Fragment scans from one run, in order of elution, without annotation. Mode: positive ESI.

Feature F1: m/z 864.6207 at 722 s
184.074	100
806.571	21
86.097	18
125.000	10
807.575	8
60.082	3
185.077	3
71.074	1
104.108	1
91.931	1

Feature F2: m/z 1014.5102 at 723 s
184.074	100
86.097	22
1014.514	14
125.000	13
185.077	6
978.534	3
98.985	2
71.074	2
104.108	2
87.100	1

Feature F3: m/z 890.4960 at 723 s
184.074	100
86.097	26
125.000	12
185.077	5
91.931	3
832.577	3
71.074	2
84.912	2
104.108	2

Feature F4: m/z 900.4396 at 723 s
184.074	100
86.097	19
125.000	11
900.443	10
185.077	5
71.074	2
104.108	1
98.985	1
87.100	1

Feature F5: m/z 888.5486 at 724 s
184.074	100
86.097	21
830.506	12
125.000	11
185.077	6
829.516	4
831.504	3
888.546	3
91.929	2
146.982	2

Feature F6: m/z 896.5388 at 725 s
184.074	100
828.552	54
86.097	42
146.982	35
645.487	32
829.557	25
125.000	12
646.490	12
185.078	8
769.480	6

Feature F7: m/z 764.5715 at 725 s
184.074	100
86.097	17
125.000	11
91.932	3
60.082	3
185.077	3
102.128	2
623.500	2
104.108	1
95.086	1

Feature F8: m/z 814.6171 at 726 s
184.074	100
86.097	16
756.554	11
125.000	10
91.932	5
59.061	5
185.077	4
757.561	4
60.082	3

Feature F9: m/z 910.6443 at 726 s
184.074	100
86.097	21
125.000	11
283.019	5
185.077	5
816.611	4
91.929	3
71.074	3
828.549	3
852.598	3

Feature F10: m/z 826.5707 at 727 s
184.074	100
86.097	17
826.573	11
125.000	10
60.082	3
185.077	3
104.108	1
71.074	1

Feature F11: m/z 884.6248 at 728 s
184.074	100
826.573	20
86.097	16
125.000	8
827.577	7
185.077	3
104.108	1
91.930	1

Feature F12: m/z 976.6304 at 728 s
184.074	100
918.577	23
86.097	17
919.579	10
125.000	10
185.077	3
91.933	2
71.074	2
88.113	2
104.107	2

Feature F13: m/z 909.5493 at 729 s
184.074	100
283.020	65
909.546	26
86.097	23
125.000	10
649.518	8
185.077	5
95.086	5
91.055	5
71.086	5

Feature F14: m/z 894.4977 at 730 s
184.074	100
86.097	19
125.000	13
894.499	8
185.077	7
91.933	4
186.079	3
104.108	1
98.985	1
806.574	1

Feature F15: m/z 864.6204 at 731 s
184.074	100
806.571	17
86.097	14
125.000	9
807.574	5
264.269	5
265.272	5
60.082	3
185.077	3
521.514	2

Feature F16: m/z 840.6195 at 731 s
184.074	100
86.097	18
782.571	12
125.000	7
60.082	3
198.089	3
783.571	3
185.078	3
81.071	3
95.086	2

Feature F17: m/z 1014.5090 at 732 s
184.074	100
86.097	22
125.000	12
1014.517	11
185.077	6
978.529	3
98.985	2
91.931	2
71.074	2
942.557	2

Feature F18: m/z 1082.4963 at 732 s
184.074	100
86.097	23
1082.495	21
125.000	15
185.078	7
98.985	4
104.108	1

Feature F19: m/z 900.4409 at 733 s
184.074	100
86.097	21
125.000	12
900.443	8
185.078	5
104.108	3
91.929	2
98.985	2
71.074	2

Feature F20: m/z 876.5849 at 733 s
184.074	100
86.097	20
125.000	10
876.587	6
185.078	3
91.931	3
71.074	2
104.108	2
808.587	2
784.582	2

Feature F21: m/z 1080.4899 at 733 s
184.074	100
86.097	24
1080.499	24
125.000	15
185.077	6
98.985	4
91.929	4
104.108	3
87.100	1

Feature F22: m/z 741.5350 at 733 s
184.074	100
86.097	28
741.531	21
162.956	9
682.456	9
91.930	9
125.000	8
599.501	7
600.512	6
81.071	3

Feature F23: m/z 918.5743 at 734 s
184.074	100
86.097	19
918.578	12
125.000	11
185.077	4
104.108	2
71.074	2
98.985	1
901.623	1
900.618	1

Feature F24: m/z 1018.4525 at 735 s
184.074	100
86.097	23
125.000	14
185.077	7
71.074	3
98.985	2
104.108	2
87.100	2
982.480	2
186.078	1

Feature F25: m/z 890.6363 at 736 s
184.074	100
86.097	18
125.000	10
832.593	7
185.078	4
833.592	4
71.074	2
104.108	2
91.933	1

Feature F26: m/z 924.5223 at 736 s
184.074	100
86.097	22
125.000	13
924.525	10
185.077	6
71.074	2
98.985	2
104.108	1
87.100	1
186.078	1

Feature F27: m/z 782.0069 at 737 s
184.074	100
86.097	21
125.000	12
60.082	4
104.108	1
71.074	1
98.985	1

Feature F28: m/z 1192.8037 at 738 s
259.170	100
203.107	21
260.173	11
188.084	7
86.097	3
1007.594	2
478.328	2
204.110	1
219.174	1
175.112	1

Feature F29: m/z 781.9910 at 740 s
184.074	100
86.097	20
125.000	10
60.082	4
91.932	2
71.074	1
104.108	1
98.985	1

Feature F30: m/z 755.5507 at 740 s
184.074	100
86.097	20
125.000	10
737.537	8
104.108	4
60.082	4
738.541	3
185.078	3
755.539	2
678.465	2

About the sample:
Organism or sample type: Homo sapiens
Instrument: Q-Exactive
Preparation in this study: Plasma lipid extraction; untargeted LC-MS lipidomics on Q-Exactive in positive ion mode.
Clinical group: normal control
Material: plasma
Method: positive mode LC-MS, Q-Exactive
Data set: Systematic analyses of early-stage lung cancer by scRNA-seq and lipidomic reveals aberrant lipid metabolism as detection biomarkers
